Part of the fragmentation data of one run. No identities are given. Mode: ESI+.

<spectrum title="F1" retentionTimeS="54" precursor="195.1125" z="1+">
<masses>84.0449 84.0812 86.0969 89.0602 98.0604 99.0648 107.0495 112.0870 116.0707 120.0823 129.0659 130.0876 133.0874 134.0964 135.0440 136.0474 138.0509 141.0676 149.9637 150.0566 150.0934 151.0864 151.1227 153.1041 167.0835 169.0993 172.9526 177.1047 178.0522 178.0885 179.0839 179.1202 190.9654 195.1157</masses>
<heights>3 2 3 3 13 1 1 1 1 1 1 1 1 3 8 2 1 2 1 1 1 2 1 1 1 1 2 1 1 1 1 1 1 100</heights>
</spectrum>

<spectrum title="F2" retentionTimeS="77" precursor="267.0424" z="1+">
<masses>84.0448 84.0812 86.0604 86.0968 90.9481 108.9586 110.0715 111.9847 113.9638 114.9664 116.0710 120.0808 121.0841 123.9846 128.9998 130.9789 131.9742 132.9769 136.0755 140.0003 147.0099 147.9689 148.9769 148.9895 153.9951 158.0108 160.9897 172.0053 209.1286 226.0158 227.1384 240.1702 244.0263</masses>
<heights>1 2 1 3 8 3 2 3 100 3 1 13 1 1 1 3 55 2 1 3 1 2 2 5 1 2 1 8 2 3 2 2 6</heights>
</spectrum>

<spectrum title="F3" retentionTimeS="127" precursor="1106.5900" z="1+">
<masses>84.0458 86.0970 91.9251 101.0722 116.0721 120.0824 129.0671 133.0618 136.0770 147.0785 183.1517 229.1580 233.1281 233.1682 244.0925 261.1276 279.1376 359.1263 376.1947 389.2605 433.2246 477.2494 532.3020 576.3231 580.3207 620.3502 629.3760 631.3651 675.3907 719.4194 776.4477 959.5308 960.5378 1062.5653 1063.5792 1106.5834</masses>
<heights>7 28 3 6 9 13 3 3 4 7 7 7 25 6 14 20 4 8 7 6 5 7 6 8 4 7 9 9 8 7 7 8 8 13 7 100</heights>
</spectrum>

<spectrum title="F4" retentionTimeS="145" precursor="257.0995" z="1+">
<masses>81.0710 84.0818 84.9611 86.0611 86.0978 87.0451 89.0609 91.9267 95.0866 105.0711 107.0504 107.0860 109.1027 110.0725 120.0826 129.1034 130.0663 133.0881 143.0815 144.0443 155.0710 170.0618 174.1030 184.0767 210.1157 211.0910 211.1259 211.1472 212.1093 212.1488 221.1560 223.1348 229.0642 231.0927 231.1136 257.0992</masses>
<heights>2 2 2 1 6 2 1 2 2 1 1 1 1 2 2 1 2 1 18 12 1 1 1 2 5 1 3 23 2 2 1 1 4 1 1 100</heights>
</spectrum>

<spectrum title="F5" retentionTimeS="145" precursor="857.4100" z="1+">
<masses>84.0453 84.0821 86.0970 109.0878 120.0819 129.1037 172.8889 197.1301 229.1573 263.1435 285.1235 307.1657 307.7035 336.7975 360.1924 370.2157 382.1772 416.2213 470.2331 512.5424 513.2782 613.2906 614.3411 660.3480 757.3859 758.4017 760.3619 857.4047</masses>
<heights>2 4 14 2 4 3 2 2 3 11 6 3 2 2 16 9 3 4 11 2 11 4 12 8 16 5 9 100</heights>
</spectrum>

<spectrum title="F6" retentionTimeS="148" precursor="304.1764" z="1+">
<masses>84.0818 86.0970 87.1008 90.9780 101.0604 105.0712 130.0667 144.0459 159.0574 168.1389 186.1487 187.1523 188.1459 190.1074 191.1131 204.1244 213.0908 214.1433 230.0811 231.0842 234.1502 258.1522 259.1483 286.1188 286.1470 286.1718</masses>
<heights>2 35 2 4 1 4 5 1 3 1 100 12 4 14 1 2 13 11 28 6 2 1 1 1 3 1</heights>
</spectrum>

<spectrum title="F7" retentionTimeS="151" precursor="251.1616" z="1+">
<masses>81.0711 84.0818 86.0978 87.0455 89.0610 91.0554 91.9279 95.0504 95.0868 97.0658 103.0768 104.1084 105.0711 107.0865 109.1029 111.0452 119.0504 121.1020 123.0816 130.0863 133.0872 136.1136 144.0456 153.1040 173.0829 182.0521 184.0472 197.1194 205.0775 207.1522 209.1667 211.1440 212.0895 217.1086 223.0890 234.1243</masses>
<heights>13 10 42 10 14 10 10 17 29 13 31 27 11 11 32 12 14 14 13 99 11 10 15 12 15 52 11 10 17 34 31 100 81 15 12 28</heights>
</spectrum>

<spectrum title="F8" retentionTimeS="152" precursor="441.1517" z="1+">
<masses>84.0455 84.0822 86.0612 86.0977 87.0455 91.9244 105.0714 110.0727 116.0709 119.0494 120.0534 120.0821 129.1031 130.0504 130.0872 144.0455 172.0984 173.0935 186.0572 212.0893 238.7815 242.1202 254.1017 283.1103 305.1001 306.1054 310.0674 359.1827 441.1507</masses>
<heights>4 4 2 9 10 2 2 2 25 58 3 4 2 2 3 3 3 3 2 2 2 4 2 2 19 3 2 2 100</heights>
</spectrum>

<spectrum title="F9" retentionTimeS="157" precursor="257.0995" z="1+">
<masses>79.0553 81.0346 81.0712 83.0866 84.9607 86.0617 86.0974 87.0450 91.0552 91.9234 91.9283 95.0870 97.1026 105.0716 107.0868 109.1027 121.1027 123.1178 130.0662 135.0458 145.0989 154.1237 155.0717 163.1493 170.0980 174.1043 184.1144 193.1611 195.1395 212.1099 213.1600 216.1035 229.0641 229.1117 240.1984 257.0988</masses>
<heights>2 4 8 3 4 3 4 7 4 3 4 10 3 2 3 8 2 3 6 3 3 4 2 3 8 5 3 3 2 9 15 3 5 2 2 100</heights>
</spectrum>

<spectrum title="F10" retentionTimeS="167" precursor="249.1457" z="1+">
<masses>84.9606 86.0613 87.0453 93.0711 95.0868 105.0344 105.0716 107.0505 111.0451 113.0604 115.0762 119.0510 120.0821 121.0661 121.1021 134.0332 135.1182 154.1272 161.0611 161.0726 166.0877 171.1147 173.0827 177.1285 179.1095 190.8449 205.1606 226.9243 226.9589 231.1146 231.1400 233.1562 234.0514 249.1459</masses>
<heights>1 5 2 2 2 1 2 2 2 1 1 5 2 1 1 1 1 1 2 6 2 1 1 1 1 1 1 1 1 2 2 2 1 100</heights>
</spectrum>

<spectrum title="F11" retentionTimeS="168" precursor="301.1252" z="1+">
<masses>81.0710 83.0866 85.0656 86.0614 86.0974 87.0452 88.0762 89.0607 91.0551 95.0870 97.1026 109.1023 113.0609 119.0507 120.0820 121.1020 123.1178 133.1024 135.1185 144.0457 158.0818 170.0617 172.1344 184.0755 203.1826 232.1155 240.2330 241.2378 242.2476 261.1247 261.1482 265.2211 267.1985 285.1909 301.1252</masses>
<heights>3 1 1 1 2 2 25 2 2 6 2 4 1 9 2 2 2 1 2 2 1 1 1 9 1 7 14 2 43 5 2 2 2 1 100</heights>
</spectrum>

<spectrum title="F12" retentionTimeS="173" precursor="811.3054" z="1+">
<masses>86.0978 108.0650 123.9412 129.1035 173.0051 184.0742 300.8662 409.1693 417.7542 425.1350 426.1387 427.1452</masses>
<heights>11 3 2 3 3 3 3 13 3 100 29 3</heights>
</spectrum>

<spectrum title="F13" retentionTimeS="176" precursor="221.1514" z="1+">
<masses>90.9771 91.0557 93.0709 95.0868 105.0709 107.0870 109.0663 109.1025 119.0494 119.0871 121.1027 123.0821 135.0455 135.0818 135.1185 145.1023 147.1184 149.0233 151.1116 161.0972 161.1337 163.0411 163.0756 163.1132 163.1501 175.0301 177.0567 177.1658 178.1250 181.1248 193.0398 199.9983 205.0659 205.1615 217.0780 221.1550</masses>
<heights>100 14 6 16 6 17 7 16 45 16 16 14 13 7 14 6 12 47 27 11 7 17 25 6 18 6 14 6 42 26 6 6 6 18 6 59</heights>
</spectrum>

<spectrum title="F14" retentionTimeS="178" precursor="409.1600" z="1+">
<masses>80.9491 86.0976 87.0451 87.0563 90.9775 185.0345 238.2554 266.2473 267.2550 273.1466 294.2419 295.2492 311.2688 312.2776 363.1856 379.2489 409.1618</masses>
<heights>1 1 1 1 2 1 1 11 2 2 10 2 43 14 2 1 100</heights>
</spectrum>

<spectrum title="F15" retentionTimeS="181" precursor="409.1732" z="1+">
<masses>81.0709 84.0818 87.0454 87.0564 88.0406 90.9778 95.0870 98.0977 180.0929 237.8162 251.1253 266.2476 267.2531 283.2766 294.2424 295.2517 301.1129 311.2364 311.2687 312.2733 409.1728</masses>
<heights>1 1 1 1 1 1 1 1 1 1 1 10 1 1 8 3 1 2 42 11 100</heights>
</spectrum>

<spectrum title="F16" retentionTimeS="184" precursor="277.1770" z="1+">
<masses>80.9489 81.0708 83.0868 87.0454 90.9782 91.0553 93.0709 95.0868 97.0300 105.0708 107.0866 109.1023 121.1017 135.1177 147.1188 149.0252 155.0717 159.1185 172.0990 173.0830 173.0993 205.1044 209.1560 213.0817 213.9249 217.1089 219.0603 231.0934 233.1101 233.1347 233.1557 235.1717 251.1206 259.1711 261.1906 277.1770</masses>
<heights>3 3 2 11 1 2 2 4 1 1 2 2 2 2 1 24 1 1 13 2 1 1 1 2 1 1 5 2 1 1 2 2 4 3 4 100</heights>
</spectrum>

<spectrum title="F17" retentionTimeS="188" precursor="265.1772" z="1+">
<masses>81.0712 83.0867 85.0661 87.0451 93.0710 95.0870 97.1023 99.0449 105.0346 105.0709 107.0866 109.1028 119.0509 119.0867 121.1027 123.0819 123.1179 128.9549 128.9876 130.0876 133.1027 135.1178 137.0977 146.9965 147.1183 149.1335 158.0811 161.1337 196.0626 201.0085 203.1816 223.0147 224.0952 226.1073 249.1658 249.1888</masses>
<heights>45 28 25 11 26 58 26 10 14 14 15 42 27 11 38 11 15 28 40 12 11 20 12 100 14 11 58 15 15 10 12 24 36 13 11 43</heights>
</spectrum>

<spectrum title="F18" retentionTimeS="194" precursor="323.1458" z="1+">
<masses>81.0711 83.0866 85.9323 93.0713 95.0869 101.0610 107.0866 109.0653 109.1022 111.0455 121.1023 123.1183 133.1025 135.0814 135.1181 147.1181 149.0247 149.1336 155.0720 161.1340 173.0832 207.1395 217.1099 218.1128 251.1290 271.2129 277.1824 277.2186 279.2343 289.2206 297.2707 298.0593 305.2522 307.1962 307.2314 323.1462</masses>
<heights>4 2 1 1 6 2 1 1 2 3 2 4 1 1 1 1 2 2 4 1 6 1 6 1 9 1 2 4 1 3 1 1 2 1 4 100</heights>
</spectrum>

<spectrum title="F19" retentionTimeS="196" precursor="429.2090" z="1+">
<masses>87.0455 90.9781 95.0862 98.9857 158.9662 226.9528 363.1484 388.1355 388.1823 389.1867 390.1861 406.1931 407.1974 408.1944</masses>
<heights>2 11 2 7 8 5 2 4 100 21 3 83 21 4</heights>
</spectrum>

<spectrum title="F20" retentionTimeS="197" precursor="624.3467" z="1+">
<masses>87.0452 89.0611 119.0678 133.0877 142.9902 165.8418 177.1145 212.0927 237.9808 240.1031 240.1244 312.1413 313.1491 339.1544 363.1933 411.2091 412.2167 624.3463</masses>
<heights>3 7 1 5 1 1 2 1 2 1 6 41 5 1 5 12 2 100</heights>
</spectrum>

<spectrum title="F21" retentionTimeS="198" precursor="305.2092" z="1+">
<masses>81.0709 86.0610 88.0764 90.9781 91.0557 93.0710 95.0864 107.0870 109.1024 119.0865 123.1187 131.0863 133.1025 135.1182 149.0976 149.1341 159.1186 163.1494 165.1297 179.1458 185.1349 191.1459 201.1656 213.7805 219.1759 238.0828 259.1234 261.1548 261.1850 265.1814 271.2111 287.2055 289.1876 289.2163 305.2082</masses>
<heights>4 1 1 8 9 1 3 2 4 2 2 1 1 3 1 1 1 1 1 1 3 2 2 1 2 1 2 1 4 2 1 4 2 9 100</heights>
</spectrum>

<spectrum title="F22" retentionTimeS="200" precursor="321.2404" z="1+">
<masses>81.0712 83.0865 86.0975 87.0454 93.0707 95.0868 97.0660 101.0611 107.0863 109.1026 111.0451 121.1022 123.1183 135.1184 137.1334 147.1183 149.0234 149.1339 155.0721 163.1499 173.0836 189.1662 217.1102 251.1249 263.2027 275.1739 275.2026 277.1823 277.2201 291.2328 299.1585 300.1284 303.2372 304.2380 305.2165 305.2507</masses>
<heights>26 10 16 9 17 26 10 40 11 35 11 15 29 29 9 9 100 13 44 12 35 9 55 87 13 9 35 56 9 8 26 10 33 11 23 15</heights>
</spectrum>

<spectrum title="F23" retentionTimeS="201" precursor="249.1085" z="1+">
<masses>81.0712 85.0660 86.0611 87.0453 93.0712 95.0861 99.0817 107.0866 109.1026 119.0867 121.1027 123.1180 133.1021 135.1183 137.0973 147.1184 149.1341 158.0831 163.1129 163.1503 171.1142 173.1339 179.1450 189.1658 203.0441 203.0613 203.1815 209.1538 213.0041 221.1566 227.0983 231.2126 233.0994 233.1926 245.1084 249.1108</masses>
<heights>47 14 31 37 40 71 17 37 45 19 45 31 19 18 15 17 16 11 14 14 12 11 12 15 11 19 12 72 39 12 14 19 16 17 13 100</heights>
</spectrum>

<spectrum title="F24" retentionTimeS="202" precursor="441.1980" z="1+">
<masses>87.0454 124.9376 142.9481 155.0124 202.1088 423.1075 423.1877 424.1916 425.2012 441.1984</masses>
<heights>3 32 14 2 1 3 100 23 2 48</heights>
</spectrum>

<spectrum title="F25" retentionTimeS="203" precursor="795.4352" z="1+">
<masses>81.0710 89.0611 91.9281 95.0867 98.9849 109.1025 123.1175 133.0868 155.0103 156.0152 212.0891 222.0775 236.1290 294.1307 299.2584 300.2665 312.1411 313.1491 321.1408 363.1963 365.2096 379.2305 380.2279 381.2366 393.2054 407.2227 411.2090 412.2212 483.2302 484.2327 534.2908 535.2897 582.2998 583.3127 606.3478 795.4348</masses>
<heights>1 3 1 1 2 1 1 1 15 2 5 3 1 6 5 5 16 1 6 4 1 4 4 1 2 1 12 4 20 6 6 1 10 3 2 100</heights>
</spectrum>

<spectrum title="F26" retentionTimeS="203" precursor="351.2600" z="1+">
<masses>79.0554 80.9492 81.0708 83.0867 85.1021 86.0610 86.0979 89.0611 90.9776 95.0870 97.1024 109.0659 109.1026 123.0822 123.1178 126.0236 133.0869 140.9919 142.9647 145.1025 149.1336 151.1496 155.0119 185.1347 189.1652 195.1248 205.2437 230.1420 305.2144 311.0856 311.1979 316.1962 317.2133 333.2498 334.2847 351.2642</masses>
<heights>4 4 10 13 6 4 6 14 3 15 6 3 14 3 4 24 5 3 3 3 3 4 7 3 4 5 3 5 4 4 14 3 5 4 3 100</heights>
</spectrum>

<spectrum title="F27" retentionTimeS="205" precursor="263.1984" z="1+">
<masses>81.0711 83.0868 85.0659 85.1024 87.0454 89.0610 93.0710 95.0860 97.0659 105.0711 107.0718 107.0870 109.1027 119.0867 121.1028 123.1179 128.9549 133.1026 135.1183 137.0973 145.1024 147.1185 151.0767 158.0833 165.1287 172.0988 179.1456 189.1661 199.0668 207.1402 217.0779 219.1773 229.1991 241.1119 245.1936 247.2094</masses>
<heights>58 19 19 46 47 63 40 100 20 40 99 57 66 18 56 40 24 23 54 20 19 64 19 57 28 49 21 19 56 23 79 18 50 18 20 57</heights>
</spectrum>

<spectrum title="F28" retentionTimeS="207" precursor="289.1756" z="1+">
<masses>81.0712 83.0868 85.1024 87.0454 89.0611 90.9771 93.0712 95.0863 97.0659 97.1025 104.9932 107.0870 109.1027 119.0866 121.1022 123.0817 133.1026 135.1182 147.1187 151.0986 161.1337 167.1077 171.0159 172.0988 185.0502 186.1138 203.0614 220.9384 227.0950 245.1058 247.1705 249.1091 249.1829 267.0624 271.1741 271.2061</masses>
<heights>23 22 9 27 43 100 7 36 7 12 11 23 35 10 7 22 9 13 7 11 7 8 10 11 12 9 20 35 43 38 10 49 59 20 9 11</heights>
</spectrum>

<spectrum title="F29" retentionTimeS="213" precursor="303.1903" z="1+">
<masses>81.0714 91.0557 93.0714 95.0871 104.9939 105.0715 107.0872 109.1028 119.0874 121.1029 133.1031 135.1187 147.1188 157.1035 159.1193 161.1348 171.1193 173.1352 175.1506 189.1668 199.0675 199.1512 205.1621 213.1642 215.1793 217.0782 217.1626 229.1625 241.1151 259.1215 263.1981 267.2151 285.1909 285.2263 286.2242 287.2384</masses>
<heights>8 6 6 15 50 7 8 9 10 10 8 7 7 7 7 5 8 6 6 6 11 19 6 7 8 17 7 8 64 50 17 15 9 100 33 6</heights>
</spectrum>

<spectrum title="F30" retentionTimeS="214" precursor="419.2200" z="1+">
<masses>81.0712 83.0861 85.1024 87.0447 95.0869 97.1019 109.1028 111.1179 119.0861 120.9664 121.0176 123.1180 137.1334 138.1545 153.1285 155.0118 176.9944 195.0031 196.0079 202.1091 243.2349 255.1670 273.1783 299.2261 299.2577 300.2614 301.2667 321.2446 339.2558 339.7969 340.2585 341.2065 375.2528 401.2051 402.2156 419.2168</masses>
<heights>5 5 4 6 7 2 4 1 1 24 1 1 1 1 1 1 3 15 1 1 1 3 4 3 52 15 1 3 5 1 1 4 1 10 3 100</heights>
</spectrum>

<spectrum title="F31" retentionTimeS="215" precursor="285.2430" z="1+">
<masses>81.0704 83.0861 85.0654 85.1024 93.0704 95.0859 97.1016 99.0818 107.0858 109.1014 111.1171 119.0858 121.1013 123.1169 125.1341 133.1014 135.1168 137.1324 147.1167 149.1344 151.1498 161.1344 163.0411 165.1296 175.1507 221.2296 231.2146 239.2411 240.2682 249.2211 251.2045 254.0806 267.2363 269.2512 272.0963 285.2463</masses>
<heights>78 74 45 15 22 100 87 26 27 100 39 17 25 50 16 18 38 25 21 28 14 17 16 14 16 15 26 14 43 23 26 19 13 13 14 57</heights>
</spectrum>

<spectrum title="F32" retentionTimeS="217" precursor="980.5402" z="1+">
<masses>91.9271 222.0763 222.1119 240.1238 250.1077 294.1307 295.1393 312.1412 313.1442 321.1415 349.1797 393.1978 411.2091 412.2196 421.1937 422.2045 465.2279 493.2619 494.2653 499.7942 511.2620 512.2675 520.2620 521.2742 582.3058 592.3253 610.3290 611.3364 620.3194 682.3511 683.3541 781.4198 782.4221 881.4703 882.4724 980.5399</masses>
<heights>1 3 1 2 1 8 1 22 4 6 2 6 17 3 12 2 1 3 1 1 10 4 6 2 2 1 12 5 1 13 4 15 8 11 7 100</heights>
</spectrum>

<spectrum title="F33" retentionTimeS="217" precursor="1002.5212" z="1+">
<masses>98.0074 172.0368 172.1347 210.0455 234.0710 244.0949 262.1021 313.0516 343.1277 343.2264 371.1614 378.0332 415.1866 433.1914 434.2025 542.2486 609.7352 632.3261 633.3286 640.3959 803.4192 869.6941 941.4454 1002.5220</masses>
<heights>4 8 6 4 60 6 54 4 8 5 5 4 7 89 19 6 4 22 5 4 16 4 4 100</heights>
</spectrum>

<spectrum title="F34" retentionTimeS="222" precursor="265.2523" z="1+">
<masses>79.0556 81.0705 83.0861 85.0653 85.1019 93.0713 95.0860 97.0662 97.1016 98.9846 99.0820 107.0860 109.1015 111.0807 111.1172 119.0871 121.1013 123.1170 125.1341 133.1028 135.1169 137.1325 147.1186 149.1326 151.1484 158.0811 163.1483 177.1642 191.1822 197.1350 224.1227 225.1272 231.2140 247.2422 248.2455 249.2253</masses>
<heights>9 76 63 15 12 29 100 14 58 49 12 29 72 15 27 10 46 39 9 9 54 21 8 35 14 21 22 13 10 10 10 65 12 53 13 10</heights>
</spectrum>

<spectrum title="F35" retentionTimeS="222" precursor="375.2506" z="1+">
<masses>81.0712 83.0865 87.0451 93.0709 95.0866 97.1023 105.0711 107.0868 109.1025 121.1023 122.0977 123.1182 135.1186 139.1129 144.8650 161.1331 249.1116 250.1165 264.0579 299.8002 329.2500 331.2279 331.2638 333.2447 335.2234 335.2599 375.2497</masses>
<heights>3 2 1 1 3 1 1 1 1 1 1 1 1 1 1 1 1 1 1 1 1 1 1 1 2 1 100</heights>
</spectrum>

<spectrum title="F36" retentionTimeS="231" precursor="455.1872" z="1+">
<masses>81.0711 85.1021 87.0453 89.0603 95.0866 97.1019 101.0608 109.1027 110.0815 111.1180 124.9378 133.0870 142.9493 155.0114 172.0987 341.2686 342.2733 373.2033 413.2738 437.2031 438.2088 455.1878</masses>
<heights>1 1 3 4 1 1 1 1 1 1 4 1 1 1 1 8 1 1 2 10 3 100</heights>
</spectrum>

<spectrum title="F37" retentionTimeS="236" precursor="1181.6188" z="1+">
<masses>79.9282 91.9271 154.9930 286.1126 313.9423 331.2267 499.2120 550.2585 598.2715 599.2881 608.3043 790.6733 797.4061 869.4296 920.4751 949.7379 968.4968 1181.6184</masses>
<heights>2 3 2 2 2 4 2 4 13 2 2 2 10 2 3 2 9 100</heights>
</spectrum>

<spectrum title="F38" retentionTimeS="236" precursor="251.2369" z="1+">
<masses>79.0547 81.0704 83.0861 85.0289 85.0654 85.1026 93.0704 95.0507 95.0860 97.0651 97.1015 107.0859 109.1015 111.0808 111.1172 113.0975 121.1012 123.1171 127.0770 130.0864 135.1168 136.1216 137.1327 139.1134 149.1325 151.1501 163.1480 177.1637 191.1822 207.2142 212.0892 233.2263 234.1225 234.2301 235.2093 251.2407</masses>
<heights>8 59 49 13 9 8 19 6 70 12 47 24 45 10 17 6 36 29 6 19 37 6 19 6 29 14 24 15 6 6 20 62 11 17 6 100</heights>
</spectrum>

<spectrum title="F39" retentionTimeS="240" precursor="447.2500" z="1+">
<masses>81.0713 83.0864 85.1023 87.0449 95.0871 97.1023 109.1021 111.1179 116.0989 120.9663 123.1181 132.8436 149.0968 155.0115 176.9940 195.0029 258.1346 327.2892 328.2924 347.0860 361.3106 367.2858 369.2961 401.3074 403.2867 408.2585 418.1799 429.2452 430.2436</masses>
<heights>18 6 7 6 20 14 8 3 3 47 4 3 3 4 6 33 4 100 29 3 3 6 27 5 5 7 3 18 11</heights>
</spectrum>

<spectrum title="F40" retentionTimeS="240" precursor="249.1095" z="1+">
<masses>79.0554 81.0711 86.0611 87.0454 90.9777 93.0708 95.0870 97.1022 107.0868 107.9676 109.1028 111.0452 119.0865 121.1025 123.1177 124.0880 134.0336 135.1179 137.0977 137.1333 149.1341 171.1144 191.1796 193.1241 209.0209 231.2135 249.1133</masses>
<heights>6 31 12 28 6 9 28 8 8 5 22 8 5 12 10 11 7 8 8 6 8 8 6 8 6 6 100</heights>
</spectrum>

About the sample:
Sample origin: Rothia sp.
Acquired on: Q-Exactive
Study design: Non-targeted LC-MS/MS profiling of methanol extracts from two Rothia isolates, with an agar blank, to look at their metabolites including valinomycin. The design compares two isolates.
Preparation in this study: Methanol extracts of Rothia isolates analysed by non-targeted LC-MS/MS on a Q-Exactive.
Strain: isolate 32
Extract: methanol
Dataset: Rothia Isolates
Tags: Metabolic profile, Rothia, Valinomycin, non-targeted LC-MS/MS
Accession: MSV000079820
